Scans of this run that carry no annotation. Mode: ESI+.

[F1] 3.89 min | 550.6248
MZ 550.6249 INT 100, MZ 521.2564 INT 6, MZ 478.2474 INT 8, MZ 472.1517 INT 6, MZ 397.2782 INT 7, MZ 396.1440 INT 8, MZ 395.0304 INT 5, MZ 376.1939 INT 6, MZ 372.9450 INT 6, MZ 369.2616 INT 6, MZ 341.1717 INT 6, MZ 338.6764 INT 6, MZ 244.1053 INT 6, MZ 238.1510 INT 10, MZ 227.1496 INT 9, MZ 222.1953 INT 8, MZ 218.9877 INT 6, MZ 213.1899 INT 6, MZ 195.1214 INT 6, MZ 192.0676 INT 6, MZ 183.1168 INT 6, MZ 176.0830 INT 7, MZ 175.1208 INT 6, MZ 147.9977 INT 5, MZ 140.0527 INT 6, MZ 137.1347 INT 11, MZ 112.0764 INT 6

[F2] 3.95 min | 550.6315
MZ 550.6264 INT 100, MZ 501.2301 INT 5, MZ 493.9786 INT 6, MZ 452.9749 INT 5, MZ 375.2101 INT 5, MZ 339.1543 INT 5, MZ 299.3380 INT 7, MZ 298.3450 INT 12, MZ 271.1681 INT 5, MZ 236.1390 INT 5, MZ 222.1966 INT 5, MZ 213.1658 INT 5, MZ 193.0983 INT 6, MZ 187.1544 INT 5, MZ 186.1450 INT 5, MZ 153.0349 INT 5, MZ 148.0043 INT 6, MZ 116.0756 INT 5

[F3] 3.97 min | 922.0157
MZ 922.0167 INT 100, MZ 789.9553 INT 7, MZ 769.9230 INT 6, MZ 643.9792 INT 6, MZ 556.1961 INT 6, MZ 536.2476 INT 5, MZ 517.1721 INT 5, MZ 470.1629 INT 5, MZ 375.2023 INT 6, MZ 285.1846 INT 6, MZ 284.1663 INT 9, MZ 281.2325 INT 6, MZ 269.1633 INT 6, MZ 201.0944 INT 6, MZ 133.0845 INT 6

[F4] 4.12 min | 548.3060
MZ 518.3363 INT 58, MZ 429.9963 INT 59, MZ 411.2511 INT 90, MZ 386.1162 INT 66, MZ 298.3527 INT 90, MZ 286.1606 INT 68, MZ 275.1983 INT 68, MZ 247.1700 INT 100, MZ 245.1609 INT 74, MZ 215.1791 INT 68, MZ 213.1645 INT 83, MZ 201.1023 INT 69, MZ 193.1210 INT 83, MZ 189.1244 INT 79, MZ 178.9719 INT 63, MZ 175.1169 INT 62, MZ 173.1364 INT 67, MZ 165.9816 INT 64, MZ 163.0772 INT 71, MZ 162.0161 INT 66, MZ 120.0852 INT 63, MZ 96.0858 INT 60

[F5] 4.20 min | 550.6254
MZ 550.6258 INT 100, MZ 506.9593 INT 4, MZ 500.2262 INT 6, MZ 493.9932 INT 5, MZ 381.2755 INT 4, MZ 375.0647 INT 4, MZ 354.3227 INT 4, MZ 340.9755 INT 4, MZ 339.2670 INT 5, MZ 339.2316 INT 6, MZ 317.1956 INT 4, MZ 298.3364 INT 6, MZ 291.1057 INT 4, MZ 232.2177 INT 4, MZ 209.1017 INT 6, MZ 185.1304 INT 4, MZ 177.1421 INT 4, MZ 149.1392 INT 4, MZ 140.0761 INT 6, MZ 116.0660 INT 4, MZ 106.0789 INT 6

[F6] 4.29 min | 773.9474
MZ 517.3037 INT 3, MZ 516.2983 INT 9, MZ 500.2916 INT 3, MZ 499.2905 INT 8, MZ 498.2879 INT 25, MZ 482.2769 INT 4, MZ 481.2797 INT 14, MZ 480.2761 INT 41, MZ 465.2701 INT 2, MZ 464.2676 INT 9, MZ 463.2694 INT 32, MZ 462.2654 INT 100, MZ 338.2531 INT 5, MZ 337.2511 INT 18, MZ 319.2413 INT 3

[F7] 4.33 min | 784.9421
MZ 541.2838 INT 2, MZ 540.2848 INT 9, MZ 539.2853 INT 37, MZ 539.1942 INT 3, MZ 538.2792 INT 100, MZ 538.1750 INT 7, MZ 522.2736 INT 3, MZ 521.2880 INT 6, MZ 521.2435 INT 3, MZ 520.2664 INT 16, MZ 517.2955 INT 3, MZ 516.2957 INT 7, MZ 503.2595 INT 4, MZ 502.2636 INT 12, MZ 500.2942 INT 4, MZ 499.2945 INT 4, MZ 498.2814 INT 22, MZ 498.1957 INT 4, MZ 485.2383 INT 2, MZ 484.2598 INT 5, MZ 482.2452 INT 3, MZ 481.2790 INT 9, MZ 480.2748 INT 40, MZ 465.2645 INT 2, MZ 464.2626 INT 11, MZ 463.2707 INT 21, MZ 462.2659 INT 80, MZ 414.2607 INT 2, MZ 413.2455 INT 7, MZ 395.2469 INT 3, MZ 339.2582 INT 2, MZ 338.2625 INT 5, MZ 338.2415 INT 4, MZ 337.2498 INT 13, MZ 208.0624 INT 3, MZ 148.0106 INT 5

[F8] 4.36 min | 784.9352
MZ 541.2929 INT 4, MZ 540.2735 INT 4, MZ 539.2870 INT 27, MZ 538.2819 INT 99, MZ 521.2787 INT 8, MZ 521.2158 INT 4, MZ 520.2609 INT 23, MZ 517.3046 INT 6, MZ 516.2926 INT 8, MZ 502.2521 INT 4, MZ 500.2981 INT 4, MZ 499.2986 INT 7, MZ 499.2297 INT 4, MZ 498.2872 INT 29, MZ 482.2777 INT 5, MZ 481.2775 INT 7, MZ 480.2791 INT 29, MZ 464.2684 INT 10, MZ 463.2702 INT 36, MZ 463.1909 INT 5, MZ 462.2655 INT 100, MZ 462.2040 INT 15, MZ 420.1974 INT 6, MZ 414.2693 INT 7, MZ 413.2648 INT 6, MZ 395.2506 INT 5, MZ 339.2643 INT 5, MZ 338.2381 INT 4, MZ 337.2459 INT 19, MZ 337.2039 INT 5, MZ 285.2567 INT 4, MZ 241.1909 INT 5, MZ 227.1339 INT 5, MZ 208.0614 INT 5, MZ 196.0313 INT 5, MZ 159.1163 INT 5

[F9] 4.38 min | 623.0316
MZ 623.0328 INT 88, MZ 559.0238 INT 3, MZ 558.0154 INT 36, MZ 541.0082 INT 13, MZ 540.0070 INT 100, MZ 478.9939 INT 5, MZ 477.9900 INT 39, MZ 475.9932 INT 26, MZ 457.9841 INT 6, MZ 455.9873 INT 20, MZ 416.9614 INT 4, MZ 415.9709 INT 14, MZ 413.9763 INT 16, MZ 395.9654 INT 4, MZ 393.9715 INT 27, MZ 391.9752 INT 4, MZ 373.9613 INT 5, MZ 353.9546 INT 4, MZ 352.9414 INT 4, MZ 351.9614 INT 11, MZ 349.9655 INT 4, MZ 333.9506 INT 5, MZ 331.9518 INT 12, MZ 329.9557 INT 4, MZ 311.9503 INT 3, MZ 309.9506 INT 4, MZ 292.9271 INT 3, MZ 291.9366 INT 5, MZ 290.9312 INT 4, MZ 289.9442 INT 7, MZ 287.9476 INT 6, MZ 269.9400 INT 5, MZ 245.9373 INT 4, MZ 125.9937 INT 4

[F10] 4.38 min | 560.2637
MZ 560.2668 INT 100, MZ 558.2435 INT 3, MZ 558.1921 INT 2, MZ 558.1175 INT 2, MZ 557.2440 INT 3, MZ 555.2343 INT 3, MZ 554.2363 INT 2, MZ 540.2196 INT 3, MZ 524.2610 INT 5, MZ 523.3483 INT 3, MZ 505.3300 INT 2, MZ 393.2874 INT 2, MZ 342.1680 INT 2, MZ 337.2426 INT 4, MZ 290.1183 INT 2, MZ 277.2015 INT 2, MZ 270.0483 INT 2, MZ 266.1606 INT 2, MZ 251.1732 INT 3, MZ 248.1127 INT 3, MZ 244.0262 INT 2, MZ 242.0066 INT 2, MZ 236.0490 INT 2, MZ 227.1758 INT 2, MZ 148.0054 INT 2, MZ 129.0262 INT 2

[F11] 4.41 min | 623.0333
MZ 623.0328 INT 95, MZ 559.0199 INT 5, MZ 558.0191 INT 33, MZ 541.0073 INT 11, MZ 540.0050 INT 100, MZ 478.9974 INT 5, MZ 477.9896 INT 44, MZ 475.9927 INT 23, MZ 457.9799 INT 8, MZ 455.9870 INT 22, MZ 415.9737 INT 18, MZ 413.9757 INT 17, MZ 411.9792 INT 3, MZ 395.9697 INT 5, MZ 393.9689 INT 22, MZ 373.9644 INT 4, MZ 353.9543 INT 6, MZ 352.9371 INT 3, MZ 351.9606 INT 10, MZ 333.9530 INT 6, MZ 331.9508 INT 12, MZ 329.9571 INT 4, MZ 311.9492 INT 4, MZ 291.9404 INT 3, MZ 290.9281 INT 3, MZ 289.9456 INT 8, MZ 287.9477 INT 6, MZ 274.9337 INT 3, MZ 269.9378 INT 4, MZ 247.9331 INT 4, MZ 204.9769 INT 4, MZ 125.9938 INT 5

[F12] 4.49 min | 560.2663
MZ 560.2636 INT 100, MZ 506.2662 INT 3, MZ 466.1716 INT 3, MZ 269.2216 INT 5, MZ 241.0197 INT 3, MZ 196.1117 INT 3, MZ 195.0639 INT 3, MZ 138.0194 INT 4, MZ 126.0298 INT 7

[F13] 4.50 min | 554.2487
MZ 554.2411 INT 100, MZ 552.6082 INT 12, MZ 551.6389 INT 13, MZ 536.2242 INT 8, MZ 520.2995 INT 6, MZ 518.2887 INT 8, MZ 484.2471 INT 7, MZ 413.2679 INT 6, MZ 395.2549 INT 11, MZ 375.2693 INT 6, MZ 357.2501 INT 8, MZ 347.2688 INT 11, MZ 337.2459 INT 12, MZ 320.2552 INT 7, MZ 294.2145 INT 6, MZ 285.1941 INT 6, MZ 279.1931 INT 6, MZ 267.1757 INT 7, MZ 264.0918 INT 11, MZ 253.1938 INT 10, MZ 251.1740 INT 26, MZ 248.0899 INT 7, MZ 247.1403 INT 10, MZ 239.1823 INT 7, MZ 237.1667 INT 6, MZ 235.1409 INT 5, MZ 223.1440 INT 6, MZ 199.1573 INT 5, MZ 164.0389 INT 7, MZ 157.1047 INT 10, MZ 155.0904 INT 7, MZ 148.0022 INT 8, MZ 143.1300 INT 6, MZ 143.0884 INT 6, MZ 131.0938 INT 6, MZ 126.0220 INT 14

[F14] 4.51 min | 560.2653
MZ 560.2610 INT 100, MZ 524.2422 INT 5, MZ 506.2278 INT 4, MZ 460.4148 INT 4, MZ 266.1848 INT 5, MZ 253.1915 INT 5, MZ 211.9963 INT 4, MZ 185.1337 INT 8, MZ 142.9353 INT 4, MZ 95.0561 INT 5

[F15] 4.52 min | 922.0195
MZ 922.0174 INT 100, MZ 810.2756 INT 4, MZ 789.9949 INT 5, MZ 560.2563 INT 15, MZ 537.3464 INT 4, MZ 520.2729 INT 5, MZ 457.2941 INT 4, MZ 417.0276 INT 4, MZ 313.1354 INT 4, MZ 295.2437 INT 5, MZ 167.0840 INT 4

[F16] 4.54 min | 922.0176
MZ 922.0173 INT 100, MZ 840.1971 INT 4, MZ 677.9786 INT 6, MZ 618.2979 INT 13, MZ 560.2678 INT 8, MZ 408.3057 INT 5, MZ 395.3295 INT 5, MZ 368.2033 INT 5, MZ 351.8665 INT 5, MZ 345.2405 INT 6, MZ 231.2059 INT 4, MZ 197.1121 INT 6

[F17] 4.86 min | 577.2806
MZ 577.2775 INT 100, MZ 575.2719 INT 1, MZ 575.2098 INT 2, MZ 574.2615 INT 2, MZ 571.2552 INT 1, MZ 559.2643 INT 1, MZ 557.2504 INT 1, MZ 538.2238 INT 2, MZ 477.3470 INT 1, MZ 475.3398 INT 3, MZ 458.3272 INT 1, MZ 457.3283 INT 3, MZ 425.6614 INT 1, MZ 396.2981 INT 1, MZ 349.2765 INT 1, MZ 282.1973 INT 1, MZ 259.1286 INT 1, MZ 160.9550 INT 1, MZ 148.0092 INT 2, MZ 142.9417 INT 13, MZ 135.0943 INT 1, MZ 126.0620 INT 1

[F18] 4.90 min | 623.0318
MZ 623.0317 INT 96, MZ 559.0164 INT 6, MZ 558.0145 INT 36, MZ 541.0102 INT 15, MZ 540.0062 INT 100, MZ 478.9784 INT 5, MZ 477.9895 INT 40, MZ 475.9931 INT 21, MZ 457.9772 INT 6, MZ 455.9867 INT 21, MZ 415.9731 INT 15, MZ 414.9703 INT 3, MZ 413.9750 INT 15, MZ 411.9851 INT 3, MZ 395.9635 INT 5, MZ 393.9703 INT 23, MZ 373.9637 INT 5, MZ 353.9559 INT 4, MZ 352.9481 INT 4, MZ 351.9654 INT 7, MZ 333.9464 INT 5, MZ 331.9520 INT 11, MZ 329.9578 INT 4, MZ 291.9343 INT 4, MZ 290.9282 INT 4, MZ 289.9398 INT 6, MZ 287.9467 INT 4, MZ 269.9399 INT 5, MZ 125.9961 INT 4

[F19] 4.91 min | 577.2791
MZ 577.2764 INT 100, MZ 575.2494 INT 7, MZ 565.9707 INT 3, MZ 544.3091 INT 8, MZ 544.2643 INT 3, MZ 526.2856 INT 8, MZ 505.2952 INT 5, MZ 457.3367 INT 4, MZ 455.3035 INT 10, MZ 379.2972 INT 4, MZ 371.2984 INT 3, MZ 354.1728 INT 3, MZ 309.1370 INT 4, MZ 290.1405 INT 3, MZ 266.9973 INT 4, MZ 246.1506 INT 4, MZ 245.1162 INT 3, MZ 203.1047 INT 3, MZ 148.0065 INT 15, MZ 143.9341 INT 3, MZ 142.9420 INT 14, MZ 140.0642 INT 4

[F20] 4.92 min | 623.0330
MZ 623.0330 INT 93, MZ 559.0190 INT 4, MZ 558.0157 INT 33, MZ 541.0125 INT 15, MZ 540.0065 INT 100, MZ 478.9898 INT 6, MZ 477.9879 INT 45, MZ 475.9921 INT 27, MZ 457.9904 INT 7, MZ 455.9860 INT 26, MZ 415.9736 INT 15, MZ 413.9768 INT 16, MZ 411.9839 INT 4, MZ 395.9682 INT 4, MZ 393.9683 INT 25, MZ 391.9731 INT 4, MZ 373.9608 INT 4, MZ 371.9674 INT 4, MZ 353.9576 INT 6, MZ 352.9445 INT 5, MZ 351.9610 INT 11, MZ 333.9495 INT 6, MZ 331.9521 INT 14, MZ 329.9626 INT 6, MZ 311.9486 INT 5, MZ 309.9503 INT 4, MZ 291.9406 INT 5, MZ 290.9294 INT 4, MZ 289.9428 INT 8, MZ 287.9476 INT 4, MZ 274.9350 INT 4, MZ 204.9727 INT 4, MZ 125.9962 INT 4

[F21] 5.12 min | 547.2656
MZ 545.3390 INT 5, MZ 545.2609 INT 6, MZ 445.3222 INT 11, MZ 433.2325 INT 5, MZ 431.3533 INT 7, MZ 428.3233 INT 4, MZ 427.3167 INT 21, MZ 387.2149 INT 5, MZ 353.2567 INT 4, MZ 314.1355 INT 5, MZ 287.9689 INT 5, MZ 283.2468 INT 5, MZ 184.0795 INT 5, MZ 170.1001 INT 6, MZ 160.9548 INT 6, MZ 160.9359 INT 4, MZ 144.9311 INT 5, MZ 142.9402 INT 100, MZ 140.0710 INT 9

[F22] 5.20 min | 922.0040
MZ 922.0143 INT 100, MZ 518.1455 INT 5, MZ 428.3173 INT 5, MZ 415.2168 INT 5, MZ 378.1621 INT 5, MZ 191.1426 INT 5

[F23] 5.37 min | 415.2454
MZ 415.2411 INT 15, MZ 413.2023 INT 3, MZ 397.2299 INT 4, MZ 381.2462 INT 3, MZ 358.2035 INT 3, MZ 350.1540 INT 4, MZ 339.1956 INT 6, MZ 336.2144 INT 4, MZ 318.9536 INT 3, MZ 298.1697 INT 3, MZ 237.1642 INT 4, MZ 223.1309 INT 3, MZ 208.0719 INT 4, MZ 206.0388 INT 4, MZ 161.0959 INT 3, MZ 159.1228 INT 3, MZ 136.0815 INT 4, MZ 135.0813 INT 20, MZ 133.0658 INT 5, MZ 128.0598 INT 4, MZ 120.0919 INT 8, MZ 119.0883 INT 100, MZ 119.0663 INT 9, MZ 117.0679 INT 4, MZ 111.0536 INT 3, MZ 107.0904 INT 17

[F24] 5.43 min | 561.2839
MZ 561.2814 INT 100, MZ 559.2581 INT 2, MZ 441.3240 INT 4, MZ 365.3155 INT 1, MZ 160.9466 INT 3, MZ 150.0994 INT 1, MZ 145.1083 INT 1, MZ 142.9403 INT 48, MZ 121.1025 INT 1

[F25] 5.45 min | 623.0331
MZ 623.0326 INT 99, MZ 559.0152 INT 4, MZ 558.0187 INT 33, MZ 541.0087 INT 12, MZ 540.0059 INT 100, MZ 479.0010 INT 4, MZ 477.9879 INT 40, MZ 475.9901 INT 23, MZ 457.9830 INT 6, MZ 455.9882 INT 17, MZ 415.9729 INT 12, MZ 413.9790 INT 11, MZ 395.9673 INT 8, MZ 393.9714 INT 25, MZ 373.9677 INT 4, MZ 371.9637 INT 4, MZ 354.9415 INT 4, MZ 353.9544 INT 6, MZ 352.9457 INT 4, MZ 351.9561 INT 7, MZ 349.9636 INT 3, MZ 333.9489 INT 3, MZ 331.9524 INT 13, MZ 329.9592 INT 4, MZ 311.9479 INT 4, MZ 291.9389 INT 5, MZ 290.9294 INT 5, MZ 289.9419 INT 8, MZ 287.9465 INT 5, MZ 269.9343 INT 5, MZ 248.9776 INT 4

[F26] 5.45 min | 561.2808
MZ 561.2819 INT 100, MZ 558.2859 INT 2, MZ 528.2878 INT 2, MZ 526.2589 INT 2, MZ 461.3464 INT 1, MZ 459.3575 INT 2, MZ 456.2992 INT 1, MZ 442.3266 INT 2, MZ 441.3264 INT 3, MZ 381.3229 INT 2, MZ 365.3112 INT 2, MZ 363.2967 INT 1, MZ 297.2145 INT 1, MZ 285.1618 INT 2, MZ 283.2368 INT 2, MZ 275.0295 INT 2, MZ 229.1880 INT 1, MZ 225.1159 INT 1, MZ 217.1792 INT 1, MZ 183.9590 INT 2, MZ 160.9456 INT 3, MZ 148.0030 INT 2, MZ 143.0882 INT 1, MZ 142.9398 INT 65, MZ 131.0535 INT 1

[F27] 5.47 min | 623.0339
MZ 623.0344 INT 95, MZ 559.0157 INT 5, MZ 558.0180 INT 37, MZ 541.0137 INT 14, MZ 540.0071 INT 100, MZ 539.8760 INT 4, MZ 478.9907 INT 6, MZ 477.9880 INT 45, MZ 475.9917 INT 26, MZ 457.9841 INT 4, MZ 455.9901 INT 21, MZ 415.9720 INT 17, MZ 413.9787 INT 21, MZ 395.9685 INT 5, MZ 393.9709 INT 24, MZ 391.9670 INT 4, MZ 373.9610 INT 5, MZ 353.9498 INT 4, MZ 351.9602 INT 9, MZ 349.9619 INT 6, MZ 333.9444 INT 5, MZ 331.9533 INT 14, MZ 329.9589 INT 6, MZ 311.9439 INT 5, MZ 309.9516 INT 4, MZ 290.9312 INT 4, MZ 289.9434 INT 7, MZ 287.9510 INT 4, MZ 274.9318 INT 4, MZ 269.9423 INT 4, MZ 204.9732 INT 3, MZ 125.9943 INT 6

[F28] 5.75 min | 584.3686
MZ 584.3696 INT 37, MZ 558.0186 INT 7, MZ 547.2698 INT 4, MZ 508.3004 INT 4, MZ 507.3071 INT 7, MZ 507.2424 INT 4, MZ 340.3479 INT 3, MZ 275.1287 INT 3, MZ 267.1819 INT 3, MZ 240.1001 INT 7, MZ 209.0253 INT 4, MZ 198.0814 INT 6, MZ 185.0702 INT 4, MZ 184.0754 INT 100, MZ 183.1252 INT 4, MZ 158.1132 INT 5, MZ 145.0626 INT 4, MZ 125.9987 INT 3, MZ 125.0044 INT 15, MZ 121.1068 INT 4, MZ 117.0707 INT 6, MZ 105.1103 INT 10, MZ 104.1115 INT 98, MZ 104.0716 INT 6

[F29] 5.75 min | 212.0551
MZ 212.0539 INT 100, MZ 110.0210 INT 4, MZ 109.0419 INT 3, MZ 109.0138 INT 23, MZ 104.0572 INT 3

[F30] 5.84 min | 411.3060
MZ 411.3064 INT 100, MZ 409.2092 INT 6, MZ 381.1940 INT 6, MZ 341.2365 INT 7, MZ 301.1358 INT 6, MZ 267.0537 INT 5, MZ 209.1293 INT 8, MZ 199.1214 INT 5, MZ 159.1148 INT 5, MZ 123.1212 INT 8, MZ 109.1002 INT 6

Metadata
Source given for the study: animalia
MS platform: maXis
Preparation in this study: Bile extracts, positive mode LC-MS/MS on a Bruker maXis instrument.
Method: positive mode LC-MS/MS, maXis
Material: bile
Project: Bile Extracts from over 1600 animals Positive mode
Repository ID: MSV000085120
